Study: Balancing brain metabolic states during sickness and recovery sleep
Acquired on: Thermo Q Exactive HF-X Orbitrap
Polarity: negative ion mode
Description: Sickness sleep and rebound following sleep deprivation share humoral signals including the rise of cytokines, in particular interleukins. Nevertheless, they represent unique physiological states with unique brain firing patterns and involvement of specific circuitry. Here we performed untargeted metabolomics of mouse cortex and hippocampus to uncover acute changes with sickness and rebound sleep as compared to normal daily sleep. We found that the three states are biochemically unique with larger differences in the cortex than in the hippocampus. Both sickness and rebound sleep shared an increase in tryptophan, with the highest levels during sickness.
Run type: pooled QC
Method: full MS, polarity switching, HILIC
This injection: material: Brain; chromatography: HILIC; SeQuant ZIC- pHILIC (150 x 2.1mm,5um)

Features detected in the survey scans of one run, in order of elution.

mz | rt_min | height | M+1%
320.092 | 8.09 | 3.9e5 | -
518.136 | 8.09 | 3.3e5 | 19
93.034 | 8.11 | 4.5e6 | -
138.020 | 8.11 | 3.8e6 | -
165.040 | 8.11 | 3.1e6 | 5
174.957 | 8.11 | 2.8e6 | -
290.088 | 8.11 | 1.4e6 | 10
145.014 | 8.13 | 7.9e5 | -
209.030 | 8.15 | 2.3e6 | -
85.029 | 8.15 | 1.4e6 | -
333.050 | 8.15 | 4.3e5 | -
174.017 | 8.17 | 3.7e6 | -
111.009 | 8.17 | 2.5e6 | -
94.990 | 8.17 | 4.1e5 | -
148.033 | 8.19 | 4.5e5 | -
106.041 | 8.21 | 5.4e5 | -
347.103 | 8.21 | 3.0e5 | -
190.036 | 8.22 | 7.3e5 | 9
89.024 | 8.24 | 1.7e6 | -
85.029 | 8.24 | 1.4e6 | -
383.114 | 8.24 | 3.0e5 | -
112.988 | 8.26 | 9.0e5 | -
367.051 | 8.28 | 5.0e6 | -
93.034 | 8.28 | 4.1e6 | -
365.036 | 8.28 | 7.8e5 | -
386.113 | 8.28 | 5.8e5 | -
106.041 | 8.28 | 4.9e5 | -
234.923 | 8.28 | 4.7e5 | -
121.029 | 8.30 | 4.3e6 | -
174.957 | 8.30 | 3.3e6 | -
124.007 | 8.30 | 1.3e6 | -
175.042 | 8.30 | 6.4e5 | -
372.031 | 8.30 | 5.3e5 | -
356.976 | 8.30 | 4.4e5 | -
138.019 | 8.32 | 3.6e6 | -
373.039 | 8.32 | 2.3e6 | 23
175.019 | 8.32 | 1.3e6 | -
393.048 | 8.32 | 9.2e5 | -
99.009 | 8.32 | 8.9e5 | -
174.899 | 8.32 | 5.5e5 | -
172.901 | 8.32 | 5.4e5 | -
288.120 | 8.32 | 4.4e5 | -
157.123 | 8.34 | 4.4e6 | -
175.006 | 8.34 | 2.0e6 | -
421.079 | 8.34 | 1.8e6 | 22
156.946 | 8.34 | 1.3e6 | -
350.931 | 8.34 | 9.0e5 | -
348.933 | 8.34 | 7.7e5 | -
423.095 | 8.34 | 6.1e5 | 22
175.038 | 8.34 | 5.7e5 | -
389.013 | 8.34 | 3.9e5 | -
385.062 | 8.36 | 5.0e6 | 13
101.024 | 8.36 | 1.4e6 | -
253.002 | 8.36 | 1.4e6 | 8
350.049 | 8.36 | 1.3e6 | -
368.055 | 8.36 | 8.0e5 | 18
420.083 | 8.36 | 5.1e5 | -
572.080 | 8.36 | 4.7e5 | -
234.991 | 8.36 | 4.6e5 | -
278.998 | 8.36 | 4.5e5 | -
201.021 | 8.36 | 4.2e5 | -
263.070 | 8.36 | 4.1e5 | -
101.061 | 8.37 | 4.2e6 | -
93.034 | 8.37 | 4.1e6 | -
358.046 | 8.37 | 2.9e6 | 14
129.092 | 8.37 | 2.7e6 | -
322.021 | 8.37 | 9.1e5 | -
437.020 | 8.37 | 5.3e5 | -
182.964 | 8.37 | 4.2e5 | -
116.007 | 8.37 | 3.1e5 | -
166.051 | 8.37 | 3.1e5 | -
375.002 | 8.37 | 3.0e5 | -
335.095 | 8.39 | 1.4e6 | -
79.957 | 8.39 | 8.8e5 | -
71.014 | 8.39 | 7.9e5 | -
217.003 | 8.39 | 3.5e5 | -
118.051 | 8.41 | 4.8e6 | -
126.003 | 8.41 | 4.7e6 | 7
271.004 | 8.41 | 2.0e6 | -
175.030 | 8.41 | 1.6e6 | -
123.061 | 8.41 | 1.5e6 | -
113.024 | 8.41 | 1.0e6 | -
123.996 | 8.41 | 7.3e5 | -
299.053 | 8.41 | 6.9e5 | -
174.352 | 8.41 | 5.1e5 | -
175.701 | 8.41 | 4.9e5 | -
175.067 | 8.41 | 4.3e5 | -
257.007 | 8.41 | 4.0e5 | -
174.985 | 8.41 | 3.2e5 | -
254.698 | 8.43 | 3.7e5 | -
171.006 | 8.45 | 1.8e6 | -
126.011 | 8.45 | 1.5e6 | -
179.056 | 8.45 | 1.0e6 | -
175.008 | 8.45 | 5.5e5 | -
123.996 | 8.47 | 2.8e6 | -
124.002 | 8.47 | 1.2e6 | -
81.953 | 8.47 | 3.8e5 | -
197.022 | 8.50 | 4.7e6 | -
78.959 | 8.50 | 1.2e6 | -
281.248 | 8.50 | 3.7e5 | -
874.097 | 8.52 | 7.6e5 | 39
363.074 | 8.52 | 4.2e5 | -
133.087 | 8.52 | 3.6e5 | -
499.051 | 8.54 | 4.2e6 | 10
749.081 | 8.54 | 1.1e6 | 16
76.970 | 8.54 | 9.1e5 | -
157.123 | 8.56 | 4.4e6 | -
111.947 | 8.56 | 2.4e6 | -
624.066 | 8.56 | 1.5e6 | 13
123.606 | 8.56 | 7.4e5 | -
250.021 | 8.56 | 6.0e5 | -
125.991 | 8.56 | 3.4e5 | -
115.076 | 8.58 | 5.0e6 | -
143.108 | 8.58 | 3.4e6 | -
506.125 | 8.58 | 1.4e6 | 13
631.140 | 8.58 | 9.9e5 | -
106.981 | 8.58 | 9.2e5 | -
81.953 | 8.58 | 8.5e5 | -
88.040 | 8.58 | 7.4e5 | -
123.606 | 8.58 | 4.7e5 | -
316.034 | 8.58 | 4.6e5 | -
374.036 | 8.58 | 3.9e5 | -
500.054 | 8.58 | 3.4e5 | -
226.048 | 8.60 | 4.2e6 | 8
125.004 | 8.60 | 3.2e6 | -
78.959 | 8.60 | 2.6e6 | -
124.410 | 8.60 | 7.7e5 | -
80.965 | 8.60 | 5.1e5 | -
756.154 | 8.60 | 5.0e5 | -
254.034 | 8.60 | 4.2e5 | -
428.109 | 8.60 | 3.4e5 | -
213.017 | 8.60 | 3.0e5 | -
87.045 | 8.62 | 3.3e6 | -
89.024 | 8.62 | 1.7e6 | -
181.027 | 8.62 | 1.4e6 | -
125.001 | 8.62 | 1.3e6 | -
152.996 | 8.62 | 1.2e6 | -
242.080 | 8.62 | 9.8e5 | -
167.011 | 8.62 | 5.2e5 | -
230.020 | 8.62 | 4.8e5 | -
231.098 | 8.62 | 3.2e5 | -
157.123 | 8.63 | 4.5e6 | -
124.012 | 8.63 | 9.6e5 | -
124.013 | 8.63 | 7.3e5 | -
112.051 | 8.65 | 2.7e6 | -
505.106 | 8.65 | 4.5e5 | -
304.071 | 8.67 | 1.5e6 | -
116.928 | 8.67 | 5.2e5 | -
115.076 | 8.69 | 4.8e6 | -
121.029 | 8.69 | 4.4e6 | -
471.070 | 8.69 | 4.0e6 | 12
387.165 | 8.69 | 3.8e6 | 10
195.051 | 8.69 | 2.0e6 | 10
130.051 | 8.69 | 7.8e5 | -
255.077 | 8.69 | 4.3e5 | -
367.105 | 8.69 | 4.2e5 | -
277.059 | 8.69 | 3.1e5 | -
101.061 | 8.71 | 4.2e6 | -
87.009 | 8.71 | 3.4e6 | -
219.175 | 8.71 | 3.3e6 | -
174.957 | 8.71 | 1.9e6 | -
202.072 | 8.71 | 1.2e6 | -
125.018 | 8.71 | 9.3e5 | -
386.146 | 8.71 | 5.1e5 | -
129.019 | 8.73 | 4.6e6 | 6
310.125 | 8.73 | 1.5e6 | 10
110.985 | 8.73 | 1.3e6 | -
71.014 | 8.73 | 7.7e5 | -
134.047 | 8.73 | 6.6e5 | -
78.959 | 8.75 | 1.9e6 | -
341.150 | 8.75 | 5.9e5 | -
654.340 | 8.75 | 5.1e5 | -
97.028 | 8.75 | 3.2e5 | -
347.053 | 8.76 | 4.7e6 | -
138.019 | 8.76 | 3.9e6 | -
392.201 | 8.76 | 2.6e6 | 11
86.515 | 8.76 | 2.5e6 | -
131.059 | 8.76 | 2.1e6 | -
477.125 | 8.76 | 1.4e6 | 15
608.195 | 8.76 | 1.2e6 | 24
92.047 | 8.76 | 9.4e5 | -
96.020 | 8.76 | 8.6e5 | -
283.113 | 8.76 | 7.2e5 | -
739.265 | 8.76 | 5.5e5 | -
331.555 | 8.76 | 5.2e5 | -
135.045 | 8.76 | 4.1e5 | -
152.044 | 8.76 | 3.3e5 | -
86.516 | 8.78 | 1.9e6 | -
93.034 | 8.80 | 3.8e6 | -
693.119 | 8.80 | 3.1e6 | 22
664.118 | 8.80 | 8.8e5 | -
249.055 | 8.80 | 3.6e5 | -
87.009 | 8.82 | 2.4e6 | 4
346.072 | 8.82 | 8.5e5 | -
130.066 | 8.82 | 5.7e5 | -
242.055 | 8.82 | 4.1e5 | -
152.534 | 8.84 | 3.7e6 | 26
272.089 | 8.84 | 1.5e6 | -
145.061 | 8.84 | 1.5e6 | -
88.047 | 8.84 | 6.8e5 | -
